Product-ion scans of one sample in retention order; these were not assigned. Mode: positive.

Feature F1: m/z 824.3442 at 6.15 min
Peak m/z | rel_int
170.0945 | 13
171.1038 | 11
196.1055 | 10
222.0751 | 38
222.1064 | 15
224.0968 | 12
240.0969 | 10
266.1013 | 100
267.1023 | 17
268.1153 | 11
323.1492 | 18
395.1113 | 11
398.1438 | 12
512.6681 | 10

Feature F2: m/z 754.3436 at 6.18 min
Peak m/z | rel_int
164.0638 | 9
178.0831 | 8
196.0960 | 26
208.0925 | 8
222.0765 | 7
240.1249 | 8
282.1130 | 8
296.1031 | 11
325.1294 | 8
326.1234 | 100
327.1244 | 18
409.1403 | 8
523.2434 | 9
547.2547 | 8

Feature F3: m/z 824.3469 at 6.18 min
Peak m/z | rel_int
109.9167 | 9
132.1554 | 9
185.1082 | 9
204.0691 | 13
222.0786 | 56
223.0797 | 12
223.1146 | 12
224.0880 | 15
240.1260 | 14
265.9360 | 9
266.1032 | 100
267.1099 | 16
268.1253 | 14
607.1903 | 10

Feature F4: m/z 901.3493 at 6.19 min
Peak m/z | rel_int
165.0548 | 17
208.0979 | 8
240.1253 | 10
321.0888 | 9
339.0966 | 19
359.1037 | 29
377.1117 | 52
391.1286 | 79
392.1332 | 19
409.1385 | 100
410.1430 | 27
739.3082 | 54
740.3085 | 37
901.3602 | 25

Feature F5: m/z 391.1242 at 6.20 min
Peak m/z | rel_int
257.1062 | 27
258.1085 | 23
259.1206 | 29
285.1003 | 11
287.1199 | 15
303.1122 | 41
304.1169 | 12
331.1078 | 28
345.1222 | 27
347.1398 | 25
359.0994 | 13
361.1160 | 11
363.1349 | 12
391.1293 | 100

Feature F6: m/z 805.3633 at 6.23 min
Peak m/z | rel_int
208.0953 | 23
210.1115 | 11
222.0882 | 10
222.1135 | 21
240.1224 | 41
241.1293 | 12
242.1329 | 14
254.1382 | 41
272.1488 | 100
273.1521 | 25
283.1278 | 10
384.1680 | 10
491.2163 | 11
546.2335 | 10

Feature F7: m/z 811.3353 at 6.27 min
Peak m/z | rel_int
180.1069 | 13
194.1203 | 13
204.0992 | 12
240.1227 | 11
247.1415 | 83
250.1153 | 12
254.1039 | 15
265.1533 | 17
266.1025 | 100
266.1552 | 21
267.1079 | 17
309.1436 | 43
310.1449 | 20
365.1833 | 13

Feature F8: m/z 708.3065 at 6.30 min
Peak m/z | rel_int
135.0463 | 15
164.0726 | 32
279.0942 | 72
280.0837 | 100
281.0812 | 23
282.0911 | 24
294.0946 | 33
308.1109 | 22
309.1233 | 16
312.1105 | 15
336.1569 | 24
351.1633 | 17
391.1302 | 47
409.1366 | 18

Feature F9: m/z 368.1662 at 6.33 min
Peak m/z | rel_int
118.0651 | 12
128.0533 | 11
143.0711 | 25
144.0813 | 29
146.0610 | 58
188.0704 | 56
221.1037 | 12
235.0367 | 11
250.1126 | 12
275.1232 | 12
284.1172 | 16
307.1432 | 100
308.1469 | 23
321.1508 | 13

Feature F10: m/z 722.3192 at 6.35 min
Peak m/z | rel_int
131.0373 | 4
164.0705 | 39
165.0729 | 8
178.0877 | 5
221.1257 | 6
294.0977 | 100
295.0995 | 18
296.1086 | 6
308.1101 | 6
326.1183 | 5
351.1562 | 9
352.1628 | 3
397.2047 | 3
722.3226 | 5

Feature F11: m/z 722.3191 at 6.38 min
Peak m/z | rel_int
130.0505 | 9
164.0705 | 43
178.0874 | 23
221.1256 | 22
252.0927 | 7
254.1404 | 14
294.0963 | 100
295.0980 | 31
296.1095 | 30
309.1167 | 9
326.1220 | 7
336.1559 | 8
351.1581 | 34
527.5413 | 8

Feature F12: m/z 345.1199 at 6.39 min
Peak m/z | rel_int
220.1030 | 12
243.0922 | 19
244.0989 | 19
249.1350 | 11
256.0976 | 19
257.1038 | 20
258.1097 | 14
259.1227 | 49
272.0833 | 14
273.0977 | 14
289.1309 | 17
317.1315 | 12
330.1058 | 21
345.1237 | 100

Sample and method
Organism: Psychotria acuminata
Instrument: impact
Preparation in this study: Plant extracts analysed at 10x, 20x or 100x dilution by LC-MS/MS on a Bruker impact QTOF.
Dose: 100x dilution
Material: plant extract
Project: Psychotria Plant Extracts
Accession: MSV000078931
